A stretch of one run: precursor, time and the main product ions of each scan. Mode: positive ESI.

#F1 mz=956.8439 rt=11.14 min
mz,intensity
203.1767,6
287.2400,7
573.4858,8
575.4946,36
599.5145,12
601.5308,9
603.5301,93
605.5319,5
627.5288,11
635.5934,81
655.5532,21
657.5750,100
657.6021,21
657.6184,9
659.5878,44
659.6105,9
683.5712,6
683.5991,29
762.5573,6
762.5928,15
762.6094,14
939.6243,9
939.8125,6
939.8442,28

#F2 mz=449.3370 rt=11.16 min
mz,intensity
59.0633,83
195.0372,31
196.0418,11
197.0465,4
238.9952,5
253.0824,3
254.0968,9
255.0986,13
388.9700,4
390.0758,4
414.2809,4
449.3353,100

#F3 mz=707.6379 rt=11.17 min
mz,intensity
59.0631,35
184.0722,2
707.6348,100

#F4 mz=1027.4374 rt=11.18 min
mz,intensity
633.9297,13
634.9308,100
635.9384,11
760.0176,15
902.3447,6

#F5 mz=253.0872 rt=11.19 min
mz,intensity
59.0635,40
116.9688,70
134.9796,6
195.0365,100
253.0902,12

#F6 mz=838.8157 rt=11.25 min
mz,intensity
537.5222,27
551.4987,11
565.5520,100
579.5338,10
593.5735,5
773.5390,7
821.7811,7

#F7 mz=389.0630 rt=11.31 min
mz,intensity
116.9685,27
134.9785,4
195.0361,100
371.0527,21
389.0637,7

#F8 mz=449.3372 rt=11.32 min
mz,intensity
59.0633,83
116.9647,4
195.0377,26
197.0390,7
253.0908,7
255.2799,4
367.2470,5
389.0829,6
449.3361,100

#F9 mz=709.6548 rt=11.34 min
mz,intensity
59.0633,57
89.0645,7
133.0835,3
427.3509,6
445.3497,3
539.8346,4
649.8764,4
700.9323,57
709.6571,100

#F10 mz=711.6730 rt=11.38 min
mz,intensity
59.0633,51
369.3488,5
370.3513,3
711.6682,100

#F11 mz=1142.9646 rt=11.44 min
mz,intensity
429.3716,100
445.3659,22
1125.9238,12
1142.9736,17

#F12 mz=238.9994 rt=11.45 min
mz,intensity
59.0516,10
77.0425,6
80.9496,5
88.9370,6
101.9484,4
105.0331,37
115.9593,3
116.9679,74
117.9711,23
118.9740,3
123.0415,4
134.9826,6
152.8941,4
153.9954,3
160.9886,5
163.0754,59
180.9800,11
183.1167,3
195.0359,3
196.0403,16
197.0416,50
238.9993,100

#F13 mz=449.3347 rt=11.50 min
mz,intensity
59.0637,87
116.9678,4
195.0364,17
196.0385,7
197.0388,4
255.0985,5
255.1412,5
359.2048,4
390.9865,5
449.3341,100

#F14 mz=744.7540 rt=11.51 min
mz,intensity
97.1045,4
181.1985,5
184.0730,9
279.2358,5
347.3694,4
411.3165,4
447.4936,45
464.5185,6
503.4753,5
517.5020,5
543.5807,6
615.5934,6
727.7261,94
744.7523,100

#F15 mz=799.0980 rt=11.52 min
mz,intensity
217.0182,57
411.0453,100
587.0643,4
605.0723,30
799.1011,17

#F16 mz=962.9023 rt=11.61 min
mz,intensity
549.4830,1
577.5156,19
605.5462,6
661.6078,7
663.6234,22
689.6389,22
691.6574,2
962.8988,100

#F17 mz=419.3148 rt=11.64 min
mz,intensity
57.0723,5
71.0876,12
85.1027,10
127.1478,11
149.0245,76
167.0356,13
195.0351,27
217.0125,3
225.0582,5
225.1147,6
232.9847,5
239.0009,5
259.0775,5
275.1580,7
275.1680,12
293.1560,6
293.1735,17
314.9826,28
332.9974,5
336.9924,9
337.0995,3
358.9462,6
358.9700,4
361.2384,4
366.3414,4
384.3253,10
402.3336,10
419.3129,100

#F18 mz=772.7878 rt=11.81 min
mz,intensity
184.0740,6
279.2325,4
298.2742,5
475.5215,47
492.5483,6
571.6165,4
643.6357,5
755.7603,86
772.7860,100

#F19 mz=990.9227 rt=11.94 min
mz,intensity
577.5153,12
591.5371,1
603.0270,2
605.5458,13
689.6364,15
691.6542,24
703.6469,1
717.6688,17
719.6784,1
797.0473,1
990.9337,100

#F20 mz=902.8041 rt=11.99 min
mz,intensity
601.5129,7
602.5257,3
603.5314,67
604.5297,3
605.5446,7
902.8089,100

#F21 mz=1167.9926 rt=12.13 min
mz,intensity
429.3709,100
445.3655,34
503.4197,5
1167.9843,83

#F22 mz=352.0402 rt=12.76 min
mz,intensity
59.0632,6
146.8728,15
148.8887,28
195.0369,5
232.9823,100
250.9929,23
292.0188,7
293.0037,65
311.0131,13
335.2765,5
352.0384,16

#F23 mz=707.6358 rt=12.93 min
mz,intensity
59.0626,78
184.0796,21
195.0367,76
253.0992,33
471.3799,34
630.5117,13
630.5490,26
648.5531,13
649.4861,26
707.6442,100

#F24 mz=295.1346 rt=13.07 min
mz,intensity
116.9687,54
134.9787,6
195.0363,96
237.0832,100
295.1369,4

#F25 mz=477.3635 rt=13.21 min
mz,intensity
59.0631,65
195.0354,29
217.0184,15
223.0273,6
226.9919,5
241.1068,5
269.0395,7
283.2232,9
314.9841,8
356.9576,4
372.9514,7
391.0157,3
416.9681,3
417.0514,25
417.0877,7
417.1353,3
419.2653,3
433.0544,3
442.3262,4
460.2824,17
477.3680,100

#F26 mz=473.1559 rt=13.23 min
mz,intensity
116.9684,15
134.9767,4
195.0355,81
237.0829,100
279.0945,12
473.1567,20

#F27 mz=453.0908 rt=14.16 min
mz,intensity
217.0182,33
259.0648,100
453.0921,30

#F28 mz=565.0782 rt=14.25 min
mz,intensity
195.0354,26
310.9945,5
329.0073,13
371.0536,100
565.0798,9

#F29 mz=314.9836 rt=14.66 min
mz,intensity
59.0648,6
91.0619,2
92.0592,2
98.9776,7
105.0305,2
116.9681,8
120.9846,3
149.0595,8
154.8514,1
159.0346,1
194.9618,8
227.0261,5
232.9350,2
232.9891,15
242.1942,3
254.9748,14
255.0003,14
255.0118,3
255.0326,3
255.0445,3
256.9649,27
284.9644,8
298.2747,3
314.9867,100

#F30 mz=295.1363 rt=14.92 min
mz,intensity
116.9687,55
134.9785,7
195.0363,99
237.0833,100

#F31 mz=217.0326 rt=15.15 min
mz,intensity
54.9891,6
97.9926,5
98.9765,100
155.0705,5
157.0235,5
158.0125,90
176.0244,6

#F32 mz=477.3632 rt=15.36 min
mz,intensity
59.0634,56
195.0370,20
217.0204,14
223.0292,7
263.0233,6
269.0342,4
283.2199,5
314.9836,9
347.9928,3
356.9367,7
356.9542,5
357.0074,3
372.9167,3
372.9417,4
372.9875,3
374.9247,5
374.9362,3
374.9717,3
390.9999,5
395.0626,5
416.9130,3
416.9557,4
416.9821,7
417.0475,26
432.9820,9
460.2784,4
460.2956,3
477.3683,100

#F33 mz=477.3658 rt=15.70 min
mz,intensity
59.0632,60
116.9699,4
195.0364,24
217.0174,11
223.0279,8
237.0873,10
241.1072,6
259.0605,6
263.0154,7
283.2269,6
298.8795,3
314.9854,14
372.9426,14
372.9741,3
398.9786,4
416.9694,16
416.9856,2
417.0511,22
417.1510,5
460.2719,8
477.3629,100

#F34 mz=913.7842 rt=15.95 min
mz,intensity
59.0636,5
719.5386,1
828.5466,2
851.8936,1
913.7869,100

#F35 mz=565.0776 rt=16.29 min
mz,intensity
195.0354,25
310.9944,5
329.0060,13
371.0533,100
565.0786,11

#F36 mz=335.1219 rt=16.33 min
mz,intensity
59.0628,3
98.9748,2
146.8748,4
148.8904,6
154.9328,2
156.8869,1
199.0418,1
214.9508,2
216.9472,1
216.9683,1
217.0138,8
230.9559,2
232.9798,11
233.9879,1
250.9991,1
256.9656,20
257.9735,1
274.9702,11
275.0096,2
275.0717,4
277.0248,5
290.9963,3
293.0073,3
294.0105,1
294.0609,1
316.9794,5
317.2372,1
335.1245,100

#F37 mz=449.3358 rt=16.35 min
mz,intensity
59.0632,100
195.0389,9
196.0379,4
217.0180,4
253.0928,5
254.0928,5
272.9709,5
361.0307,5
362.8816,5
368.3323,5
391.0677,4
449.3360,98

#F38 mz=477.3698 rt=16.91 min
mz,intensity
59.0635,63
177.1137,3
195.0365,26
217.0180,15
223.0246,8
237.0816,6
254.8920,7
259.0673,7
263.0203,7
283.1593,3
283.2242,7
314.9884,13
345.0992,9
356.9196,7
356.9570,13
356.9935,13
372.9880,7
374.9640,4
398.9732,4
416.9587,9
416.9814,21
417.0321,3
417.0578,24
417.1714,5
419.2422,4
460.2787,12
477.3680,100

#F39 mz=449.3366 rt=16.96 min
mz,intensity
59.0633,100
195.0353,10
196.0402,5
197.0405,4
449.3355,89

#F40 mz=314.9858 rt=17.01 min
mz,intensity
59.0637,5
92.0599,2
98.9754,10
116.9669,9
120.9799,2
149.0596,6
184.9778,4
194.9154,6
194.9529,2
194.9661,6
214.9527,2
227.0236,4
232.9919,9
254.9747,15
254.9990,19
255.0417,8
256.9631,38
272.9740,5
274.9723,8
280.2325,2
284.9668,3
286.8879,3
314.9851,100

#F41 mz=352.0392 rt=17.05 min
mz,intensity
146.8729,15
148.8891,24
232.9830,100
250.9922,22
292.0197,6
293.0038,65
311.0140,13
352.0396,15

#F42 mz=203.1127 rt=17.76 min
mz,intensity
82.9991,85
98.9756,5
101.0089,100
101.9502,22
111.0041,13
119.0194,11
120.9659,4
125.0228,4
142.0371,5
142.9768,5
143.0184,19
143.0372,9
143.0558,51
157.0908,5
161.0302,4
161.0623,11
161.0752,4
185.0489,6
203.1127,18

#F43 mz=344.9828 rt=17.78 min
mz,intensity
104.9932,23
180.9791,5
181.0144,9
243.0140,5
262.9813,100
263.0184,6
328.0801,8
344.9833,76

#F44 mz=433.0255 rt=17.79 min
mz,intensity
178.9578,4
195.0338,6
197.0369,4
205.0134,6
217.0198,17
221.0063,11
237.0816,6
238.0833,8
238.9987,100
239.0882,10
256.9610,10
263.0527,27
268.9827,5
268.9973,5
303.0096,15
312.9402,5
314.9842,20
345.0562,39
350.9552,4
372.9170,4
372.9483,8
414.9727,6
433.0228,51

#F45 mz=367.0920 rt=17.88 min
mz,intensity
59.0634,79
164.9195,5
195.0348,12
263.0170,8
309.0396,100
340.0861,11
367.0937,82

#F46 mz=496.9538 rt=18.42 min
mz,intensity
174.9330,6
198.9562,4
214.9598,4
216.9465,16
256.9646,92
272.8922,5
272.9077,18
274.9695,11
290.9167,7
316.9769,13
330.9223,7
331.8832,7
332.9262,78
334.9163,15
338.9691,86
339.8911,7
374.9413,19
374.9581,5
374.9799,16
376.9318,19
376.9908,16
414.9487,20
414.9734,25
436.9115,8
436.9852,4
454.9985,8
496.9498,100

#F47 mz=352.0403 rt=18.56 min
mz,intensity
146.8717,23
148.8883,30
190.8981,5
232.9832,100
250.9948,55
269.0104,7
274.9363,5
293.0074,81
311.0217,8

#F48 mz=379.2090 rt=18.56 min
mz,intensity
149.0243,10
154.9360,7
172.9420,13
196.9431,13
214.9550,100
232.9635,8
256.9639,28
257.0001,8
257.9670,4
258.9629,36
260.9609,4
275.0079,8
276.9678,7
318.9577,4
318.9992,9

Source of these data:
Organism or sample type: Homo sapiens
Treatment: electroconvulsive therapy
Material: blood plasma
Clinical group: treatment-resistant depression
Method: QTOF positive mode
Time: baseline before first ECT
Title: Metabolomics Workbench ST000775 - GNPS - Michigan Biomarkers for Refractory Depression (Bluebird) metabolomics pilot study
Repository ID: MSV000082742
